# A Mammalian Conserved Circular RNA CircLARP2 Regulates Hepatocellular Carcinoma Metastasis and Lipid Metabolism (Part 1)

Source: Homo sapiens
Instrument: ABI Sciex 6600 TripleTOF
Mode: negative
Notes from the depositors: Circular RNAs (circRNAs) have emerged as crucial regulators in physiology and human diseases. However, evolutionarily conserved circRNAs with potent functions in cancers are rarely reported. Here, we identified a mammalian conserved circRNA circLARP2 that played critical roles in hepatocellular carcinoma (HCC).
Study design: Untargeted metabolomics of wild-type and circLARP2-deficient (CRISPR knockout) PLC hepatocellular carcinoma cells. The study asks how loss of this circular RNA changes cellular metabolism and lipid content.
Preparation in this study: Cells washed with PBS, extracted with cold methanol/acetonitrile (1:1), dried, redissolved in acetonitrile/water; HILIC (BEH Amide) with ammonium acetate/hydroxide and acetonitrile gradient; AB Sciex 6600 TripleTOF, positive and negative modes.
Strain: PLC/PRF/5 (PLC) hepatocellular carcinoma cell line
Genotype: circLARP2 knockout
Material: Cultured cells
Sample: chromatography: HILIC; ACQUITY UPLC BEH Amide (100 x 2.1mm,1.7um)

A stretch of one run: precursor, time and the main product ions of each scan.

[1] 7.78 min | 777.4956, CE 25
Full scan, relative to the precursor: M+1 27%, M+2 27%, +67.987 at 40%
96.9407(4%)
102.9560(100%)
103.1191(5%)
166.1123(5%)
166.8656(6%)
488.4013(5%)
546.9245(5%)
621.2513(5%)
659.5150(10%)

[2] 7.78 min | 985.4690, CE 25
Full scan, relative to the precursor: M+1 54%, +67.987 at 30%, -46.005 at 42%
146.9608(6%)
174.9559(100%)
242.9440(48%)

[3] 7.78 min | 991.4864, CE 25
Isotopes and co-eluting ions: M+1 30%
84.8815(5%)
112.9850(100%)
180.9726(32%)
248.9619(26%)
314.9177(5%)
330.3494(4%)

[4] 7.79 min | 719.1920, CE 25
78.9581(4%)
168.0428(18%)
659.5159(100%)

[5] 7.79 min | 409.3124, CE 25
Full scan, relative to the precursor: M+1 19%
207.1814(1%)
315.7886(1%)
337.0648(1%)
409.3126(100%)

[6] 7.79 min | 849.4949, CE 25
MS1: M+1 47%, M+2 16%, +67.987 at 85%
146.9607(25%)
174.9559(100%)

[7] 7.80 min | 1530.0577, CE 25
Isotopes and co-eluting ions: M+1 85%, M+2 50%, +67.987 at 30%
82.8044(3%)
112.9850(100%)
180.9729(8%)
292.1882(3%)
334.7301(3%)
482.2212(3%)
659.5143(25%)
802.6944(3%)

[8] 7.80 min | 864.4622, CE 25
120.0445(13%)
157.1353(13%)
267.9684(100%)
421.1388(17%)
548.2338(24%)
758.4391(29%)

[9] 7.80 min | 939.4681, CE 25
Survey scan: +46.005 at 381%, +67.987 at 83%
112.9849(100%)
182.1682(14%)
265.1505(12%)
329.7188(14%)
386.0523(14%)
432.7769(13%)
581.8955(14%)

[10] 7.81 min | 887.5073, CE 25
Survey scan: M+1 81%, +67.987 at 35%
76.0677(7%)
112.9852(13%)
152.9958(18%)
157.1785(8%)
281.2497(100%)
283.2438(16%)
327.2344(45%)
819.5201(89%)

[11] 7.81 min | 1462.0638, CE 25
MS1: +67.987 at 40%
112.9850(100%)
659.5148(44%)

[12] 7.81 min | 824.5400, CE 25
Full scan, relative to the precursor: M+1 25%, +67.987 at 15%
133.1122(19%)
175.8177(23%)
223.0630(22%)
227.2011(100%)
228.2057(80%)
255.2349(25%)
283.2436(30%)
284.2495(48%)
327.2352(63%)
328.2380(99%)
329.2422(42%)
412.2013(20%)
764.5137(83%)

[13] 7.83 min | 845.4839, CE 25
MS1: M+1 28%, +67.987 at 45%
102.9561(74%)
152.9947(7%)
226.9739(6%)
279.2339(8%)
283.2452(12%)
307.2653(100%)
326.8212(6%)
327.2350(24%)
328.0351(7%)
659.5205(12%)

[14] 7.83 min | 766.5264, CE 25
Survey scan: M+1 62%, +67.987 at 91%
168.0429(11%)
210.9158(9%)
227.2028(38%)
243.1973(100%)
255.2334(55%)
271.2294(78%)
336.1542(10%)
337.6683(11%)
382.7301(9%)
391.6585(10%)
587.2764(10%)
706.5089(44%)
720.3088(10%)

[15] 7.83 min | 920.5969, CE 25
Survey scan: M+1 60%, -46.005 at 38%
81.0827(25%)
174.9562(100%)
271.2260(27%)
357.9733(37%)
874.5996(94%)

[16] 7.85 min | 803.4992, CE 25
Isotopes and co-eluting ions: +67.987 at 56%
128.9587(23%)
181.9818(12%)
253.2198(23%)
301.2175(12%)
425.7682(15%)
594.7778(15%)
654.7411(13%)
659.5167(100%)
720.5756(14%)

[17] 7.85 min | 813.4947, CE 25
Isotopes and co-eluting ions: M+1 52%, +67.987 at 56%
253.2175(85%)
281.2496(100%)
652.4881(9%)
745.5061(61%)
766.5432(10%)

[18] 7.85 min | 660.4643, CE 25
78.9582(37%)
122.9847(5%)
168.0429(100%)
169.0466(11%)

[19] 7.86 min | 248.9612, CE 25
112.9850(100%)
180.9098(10%)

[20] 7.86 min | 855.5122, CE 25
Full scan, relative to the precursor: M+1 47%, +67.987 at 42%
112.9849(100%)
180.9732(9%)
659.5152(9%)

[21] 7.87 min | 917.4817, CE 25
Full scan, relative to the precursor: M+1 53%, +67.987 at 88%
146.9605(9%)
174.9559(100%)
242.9437(13%)
301.9487(5%)

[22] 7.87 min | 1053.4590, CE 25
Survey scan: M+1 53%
91.9868(8%)
119.8380(9%)
134.0197(9%)
147.8424(9%)
174.9561(100%)
178.1338(9%)
242.9439(72%)
310.9321(21%)
548.3496(11%)

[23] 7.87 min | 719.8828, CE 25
78.9582(9%)
168.0429(29%)
659.5161(100%)
660.5203(24%)

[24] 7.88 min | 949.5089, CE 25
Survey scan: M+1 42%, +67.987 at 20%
112.9851(8%)
177.8738(6%)
241.0128(18%)
255.2339(14%)
281.2521(10%)
283.2445(7%)
310.9908(8%)
324.0096(7%)
327.2347(15%)
391.2259(13%)
456.3810(6%)
476.2642(6%)
553.2817(10%)
745.5005(9%)
790.7748(8%)
881.5261(100%)

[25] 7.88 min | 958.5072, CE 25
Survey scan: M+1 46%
112.9848(100%)
129.0912(8%)
154.1899(10%)
173.8286(8%)
174.1193(8%)
222.8678(9%)
301.9042(21%)
421.7689(9%)
595.1178(10%)

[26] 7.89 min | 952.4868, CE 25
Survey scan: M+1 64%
146.9609(28%)
170.0972(19%)
173.1832(16%)
174.9554(100%)
265.0984(16%)
289.9175(18%)
299.9992(18%)
371.2036(21%)
379.2464(19%)
410.3220(16%)
884.5291(24%)
949.0644(21%)

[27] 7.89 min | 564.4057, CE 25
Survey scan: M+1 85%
86.1099(10%)
209.7678(13%)
367.3594(100%)
431.3940(12%)
564.4076(39%)

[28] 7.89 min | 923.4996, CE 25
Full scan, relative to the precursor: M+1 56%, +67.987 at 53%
112.9850(100%)
127.8389(4%)
172.2066(4%)
180.9729(16%)
248.9610(9%)
250.9626(4%)

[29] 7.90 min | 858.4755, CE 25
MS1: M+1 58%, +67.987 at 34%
112.9849(100%)
180.9741(9%)
241.0125(5%)

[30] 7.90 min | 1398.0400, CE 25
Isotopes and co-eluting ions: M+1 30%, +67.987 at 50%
108.1159(5%)
168.0433(11%)
227.2011(13%)
236.8358(7%)
309.8596(6%)
426.0412(6%)
484.9119(6%)
659.5156(100%)
660.5182(91%)

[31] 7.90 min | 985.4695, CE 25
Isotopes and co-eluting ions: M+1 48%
112.9847(14%)
131.2268(6%)
141.3182(6%)
167.4212(7%)
174.9561(100%)
183.4790(8%)
242.9436(40%)
286.3907(9%)

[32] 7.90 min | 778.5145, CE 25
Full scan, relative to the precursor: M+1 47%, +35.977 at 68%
93.0003(5%)
102.9562(15%)
154.9192(4%)
255.2327(5%)
423.1132(4%)
778.5175(100%)

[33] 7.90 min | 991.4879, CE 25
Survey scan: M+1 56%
112.9850(100%)
123.0120(14%)
123.8759(14%)
132.9031(13%)
164.9266(13%)
171.0504(14%)
171.0674(12%)
180.9739(32%)
248.9616(27%)
273.2701(12%)
467.0277(13%)
522.3207(16%)

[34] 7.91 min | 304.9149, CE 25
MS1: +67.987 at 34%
146.9610(15%)
174.9560(100%)
304.9150(4%)

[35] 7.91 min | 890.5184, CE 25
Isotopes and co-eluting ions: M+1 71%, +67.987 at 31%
102.9778(5%)
112.9849(100%)
142.8118(6%)
153.8619(6%)
203.7920(6%)
289.2482(7%)
323.1739(6%)
431.1955(6%)
629.3615(6%)
808.8799(7%)

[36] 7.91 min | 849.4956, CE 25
102.9563(11%)
146.9606(22%)
168.0418(6%)
174.9561(92%)
232.8729(5%)
253.2183(100%)
254.2220(45%)
279.2363(7%)
283.2442(8%)
284.1219(5%)
301.2177(5%)
327.2343(19%)
328.2376(11%)
366.6901(5%)
395.9337(5%)
590.0748(5%)
789.5328(28%)
835.8815(5%)

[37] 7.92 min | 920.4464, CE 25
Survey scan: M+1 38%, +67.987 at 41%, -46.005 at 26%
146.9609(8%)
174.9559(100%)
242.9442(10%)

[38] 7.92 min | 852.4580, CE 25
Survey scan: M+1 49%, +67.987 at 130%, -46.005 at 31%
117.9890(3%)
146.9610(31%)
174.9559(100%)
301.9070(6%)
322.8844(4%)
428.8129(4%)
456.3997(3%)
686.8997(3%)

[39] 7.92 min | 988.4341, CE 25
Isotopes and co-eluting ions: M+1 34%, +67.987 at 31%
146.9616(6%)
164.9815(4%)
174.9558(100%)
242.9442(37%)
256.9251(4%)
303.9360(4%)
356.9247(4%)
837.6266(4%)
976.1282(4%)

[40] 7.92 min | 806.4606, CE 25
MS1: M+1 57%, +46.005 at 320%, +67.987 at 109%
128.9590(100%)
152.9959(32%)
227.2010(37%)
255.2341(50%)
451.7203(26%)

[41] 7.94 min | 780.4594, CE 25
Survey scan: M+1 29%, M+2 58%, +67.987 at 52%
100.9374(9%)
102.9561(100%)
169.9131(9%)
301.9533(16%)
387.8282(9%)
513.8124(9%)
612.9152(9%)

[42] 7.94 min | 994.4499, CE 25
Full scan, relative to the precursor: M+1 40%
112.9848(100%)
175.1349(8%)
180.9729(24%)
207.0305(8%)
221.8857(7%)
248.9622(17%)
301.9014(12%)
310.0660(9%)
320.1799(8%)
663.2585(9%)
763.0458(8%)

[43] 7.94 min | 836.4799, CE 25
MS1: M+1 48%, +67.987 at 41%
101.0461(12%)
112.9997(14%)
115.9201(28%)
130.9830(27%)
158.9780(100%)
189.2155(13%)
818.7715(12%)

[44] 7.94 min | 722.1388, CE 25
227.2020(100%)
255.2336(5%)
452.2792(4%)
662.4798(30%)

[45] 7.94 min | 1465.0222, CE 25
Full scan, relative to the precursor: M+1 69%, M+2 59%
112.9849(100%)
122.9907(16%)
218.8190(16%)
245.0314(15%)
301.9479(29%)
551.9449(19%)
659.5181(43%)
946.5408(18%)
1141.6478(19%)

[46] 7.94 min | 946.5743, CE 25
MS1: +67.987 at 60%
82.3125(14%)
84.5633(13%)
112.9849(100%)
128.8162(12%)
606.9794(13%)

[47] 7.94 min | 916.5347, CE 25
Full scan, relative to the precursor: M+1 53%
102.9558(40%)
112.9849(100%)
379.1885(11%)
471.3578(9%)
525.4496(9%)
916.5350(10%)

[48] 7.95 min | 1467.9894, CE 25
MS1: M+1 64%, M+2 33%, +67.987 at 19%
89.8632(7%)
103.8588(7%)
112.9849(100%)
225.8381(8%)
227.2010(12%)
1278.0498(8%)
1341.1272(10%)

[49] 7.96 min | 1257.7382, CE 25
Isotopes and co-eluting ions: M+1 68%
113.0236(100%)
284.9804(65%)
1082.5879(79%)
1211.7250(80%)

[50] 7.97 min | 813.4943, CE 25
112.9849(100%)
253.2184(4%)
281.2498(4%)
685.5356(11%)
745.5048(5%)

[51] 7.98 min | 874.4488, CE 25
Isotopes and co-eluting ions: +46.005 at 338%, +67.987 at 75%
102.0778(23%)
104.9532(27%)
112.9850(100%)
748.0272(31%)

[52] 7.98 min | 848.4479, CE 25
168.0428(5%)
224.0692(4%)
229.1961(4%)
253.2181(100%)
283.2443(26%)
301.2191(3%)
327.2343(66%)
478.2961(10%)
788.5275(42%)

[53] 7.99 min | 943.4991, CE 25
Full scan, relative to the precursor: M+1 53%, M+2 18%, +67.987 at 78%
146.9611(10%)
174.9560(100%)
242.9438(13%)
333.9909(3%)
621.8132(3%)

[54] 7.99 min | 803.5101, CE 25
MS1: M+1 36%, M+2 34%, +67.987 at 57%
102.0388(7%)
102.9560(100%)
119.0314(7%)
253.2168(8%)
536.0756(8%)
685.5330(11%)

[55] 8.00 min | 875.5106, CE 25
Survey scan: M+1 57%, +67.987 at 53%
146.9608(27%)
174.9559(100%)
807.5080(4%)

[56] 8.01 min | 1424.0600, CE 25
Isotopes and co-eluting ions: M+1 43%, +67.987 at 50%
78.9585(6%)
168.0428(17%)
227.2014(18%)
228.2063(7%)
285.9003(6%)
685.5326(92%)
686.5361(100%)
702.2912(6%)
849.7249(6%)

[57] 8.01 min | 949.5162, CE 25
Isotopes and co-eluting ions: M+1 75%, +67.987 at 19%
112.9850(100%)
180.9737(11%)
248.9608(6%)

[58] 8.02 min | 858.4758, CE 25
78.9581(14%)
112.9849(78%)
152.9960(37%)
223.0011(27%)
241.0125(100%)
242.0161(18%)
254.2218(12%)
255.2340(19%)
277.2185(46%)
278.2218(37%)
279.2347(13%)
281.2503(47%)
282.2529(41%)
297.0399(10%)
303.2339(19%)
305.2482(10%)
306.2556(12%)
417.2404(15%)
418.2462(21%)
580.3016(16%)
580.4033(9%)
816.9188(9%)

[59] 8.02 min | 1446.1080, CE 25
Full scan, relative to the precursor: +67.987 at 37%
78.9581(5%)
168.0427(9%)
685.5316(100%)

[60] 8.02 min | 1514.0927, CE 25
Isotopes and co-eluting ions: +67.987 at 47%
78.9579(3%)
112.9850(100%)
685.5318(39%)
745.5093(5%)

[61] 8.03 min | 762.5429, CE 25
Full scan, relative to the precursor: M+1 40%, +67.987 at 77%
103.9174(23%)
108.0650(24%)
168.0429(32%)
213.2165(25%)
227.2025(56%)
262.9814(23%)
327.2356(34%)
685.5327(100%)

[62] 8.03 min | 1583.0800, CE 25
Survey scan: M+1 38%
79.7398(4%)
112.9850(100%)
178.8211(5%)
180.9727(11%)
234.2296(5%)
241.0151(5%)
613.1728(6%)
685.5287(13%)
686.5369(14%)
830.6416(5%)
906.5237(5%)
1292.0881(6%)

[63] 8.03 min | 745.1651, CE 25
78.9582(5%)
168.0428(19%)
685.5317(100%)
